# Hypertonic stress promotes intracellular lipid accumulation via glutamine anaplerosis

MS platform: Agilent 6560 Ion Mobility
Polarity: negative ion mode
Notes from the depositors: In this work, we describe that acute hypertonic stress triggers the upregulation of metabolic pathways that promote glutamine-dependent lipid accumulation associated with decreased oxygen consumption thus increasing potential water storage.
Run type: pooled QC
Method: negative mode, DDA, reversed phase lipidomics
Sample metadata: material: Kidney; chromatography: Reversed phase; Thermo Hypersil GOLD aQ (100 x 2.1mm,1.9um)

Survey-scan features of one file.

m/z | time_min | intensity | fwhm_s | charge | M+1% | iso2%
181.991 | 1.11 | 9.7e3 | 8 | - | - | -
146.966 | 1.11 | 5.9e3 | 6 | - | - | -
334.077 | 1.12 | 8.0e3 | 6 | - | - | -
110.025 | 1.12 | 5.8e3 | 8 | - | - | -
200.056 | 1.12 | 5.8e3 | 8 | - | - | -
319.067 | 1.12 | 5.7e3 | 6 | - | - | -
350.071 | 1.12 | 5.2e3 | 6 | - | - | -
335.063 | 1.12 | 5.1e3 | 6 | - | - | -
311.050 | 1.12 | 5.0e3 | 6 | - | - | -
133.015 | 1.12 | 4.6e3 | 7 | - | - | -
111.020 | 1.12 | 4.0e3 | 8 | - | - | -
198.076 | 1.14 | 5.2e3 | 6 | - | - | -
491.160 | 1.14 | 4.4e3 | 6 | - | - | -
341.117 | 1.14 | 3.8e3 | 5 | - | - | -
248.054 | 1.14 | 3.8e3 | 9 | - | - | -
125.035 | 1.15 | 8.1e3 | 8 | - | - | -
130.087 | 1.15 | 7.0e3 | 6 | - | - | -
232.060 | 1.15 | 6.7e3 | 6 | - | - | -
271.071 | 1.15 | 5.1e3 | 8 | - | - | -
151.050 | 1.15 | 3.5e3 | 10 | - | - | -
493.139 | 1.15 | 3.4e3 | 6 | - | - | -
118.051 | 1.17 | 3.7e3 | 5 | - | - | -
164.039 | 1.18 | 6.9e3 | 6 | - | - | -
214.048 | 1.18 | 4.4e3 | 9 | - | - | -
186.113 | 1.18 | 3.5e3 | 10 | - | - | -
147.045 | 1.19 | 7.0e3 | 7 | 1 | 19 | -
172.122 | 1.19 | 6.7e3 | 7 | - | - | -
383.103 | 1.19 | 6.3e3 | 5 | - | - | -
357.112 | 1.19 | 3.7e3 | 6 | - | - | -
202.041 | 1.21 | 4.9e3 | 4 | - | - | -
203.036 | 1.21 | 4.9e3 | 5 | - | - | -
165.021 | 1.21 | 3.8e3 | 7 | - | - | -
339.102 | 1.22 | 5.4e3 | 7 | - | - | -
214.145 | 1.24 | 7.7e3 | 7 | - | - | -
189.058 | 1.24 | 5.0e3 | 8 | - | - | -
113.061 | 1.24 | 4.3e3 | 29 | - | - | -
171.103 | 1.24 | 3.7e3 | 10 | - | - | -
307.176 | 1.24 | 3.5e3 | 7 | - | - | -
228.160 | 1.26 | 9.8e3 | 7 | - | - | -
187.098 | 1.26 | 9.5e3 | 8 | - | - | -
171.066 | 1.26 | 4.3e3 | 6 | - | - | -
227.092 | 1.26 | 3.8e3 | 11 | - | - | -
115.021 | 1.26 | 3.4e3 | 6 | - | - | -
211.097 | 1.27 | 7.3e3 | 7 | - | - | -
167.108 | 1.27 | 6.4e3 | 9 | - | - | -
201.113 | 1.27 | 3.8e3 | 19 | - | - | -
186.046 | 1.27 | 3.5e3 | 6 | - | - | -
297.171 | 1.29 | 9.2e3 | 7 | 1 | 29 | -
177.056 | 1.29 | 4.2e3 | 12 | - | - | -
369.228 | 1.31 | 7.5e3 | 11 | - | - | -
341.161 | 1.31 | 6.3e3 | 8 | 1 | 27 | -
313.167 | 1.31 | 5.3e3 | 13 | 1 | 26 | -
215.129 | 1.33 | 3.5e3 | 14 | - | - | -
279.160 | 1.35 | 4.5e3 | 16 | - | - | -
269.138 | 1.36 | 3.6e3 | 11 | - | - | -
351.217 | 1.38 | 4.2e3 | 15 | - | - | -
373.187 | 1.39 | 4.0e3 | 13 | 1 | 33 | -
270.207 | 1.39 | 3.5e3 | 9 | - | - | -
209.154 | 1.41 | 6.3e3 | 11 | 1 | 22 | -
315.196 | 1.42 | 9.3e3 | 9 | 1 | 28 | -
315.137 | 1.42 | 7.7e3 | 7 | 1 | 22 | -
295.156 | 1.42 | 4.6e3 | 17 | - | - | -
193.087 | 1.42 | 3.7e3 | 8 | - | - | -
420.250 | 1.44 | 4.8e3 | 8 | 1 | 28 | -
271.207 | 1.44 | 4.3e3 | 10 | - | - | -
144.992 | 1.44 | 4.1e3 | 33 | - | - | -
373.044 | 1.44 | 3.5e3 | 9 | 1 | 35 | -
223.027 | 1.45 | 3.8e3 | 10 | - | - | -
207.139 | 1.47 | 8.9e3 | 8 | 1 | 14 | -
291.007 | 1.48 | 3.8e3 | 25 | - | - | -
478.302 | 1.51 | 6.7e3 | 14 | 1 | 27 | -
239.129 | 1.51 | 5.7e3 | 13 | - | - | -
297.154 | 1.56 | 6.0e3 | 17 | 1 | 17 | -
335.222 | 1.56 | 3.9e3 | 19 | - | - | -
279.196 | 1.71 | 8.1e3 | 17 | - | - | -
174.956 | 2.08 | 4.0e3 | 14 | - | - | -
130.966 | 2.14 | 4.2e3 | 4 | - | - | -
146.966 | 2.96 | 4.1e3 | 104 | - | - | -
478.302 | 3.03 | 5.0e3 | 25 | 1 | 35 | -
279.196 | 3.11 | 4.2e3 | 33 | 1 | 22 | -
269.002 | 3.11 | 3.9e3 | 24 | - | - | -
373.010 | 3.16 | 3.8e3 | 49 | - | - | -
339.007 | 3.18 | 3.7e3 | 34 | - | - | -
281.001 | 3.20 | 3.5e3 | 31 | - | - | -
341.004 | 3.21 | 4.3e3 | 50 | - | - | -
437.020 | 3.21 | 3.7e3 | 12 | - | - | -
405.014 | 3.25 | 3.9e3 | 32 | - | - | -
291.006 | 3.25 | 3.6e3 | 85 | - | - | -
355.013 | 3.26 | 3.9e3 | 31 | - | - | -
487.017 | 3.26 | 3.7e3 | 8 | - | - | -
363.010 | 3.26 | 3.5e3 | 13 | - | - | -
351.007 | 3.28 | 3.5e3 | 46 | - | - | -
423.010 | 3.30 | 3.5e3 | 39 | - | - | -
465.015 | 3.36 | 3.6e3 | 21 | - | - | -
519.024 | 3.36 | 3.4e3 | 23 | - | - | -
323.012 | 3.38 | 3.3e3 | 9 | - | - | -
401.011 | 3.40 | 3.9e3 | 29 | - | - | -
265.148 | 3.41 | 8.6e3 | 19 | 1 | 23 | -
357.003 | 3.41 | 3.8e3 | 25 | - | - | -
455.014 | 3.41 | 3.8e3 | 36 | - | - | -
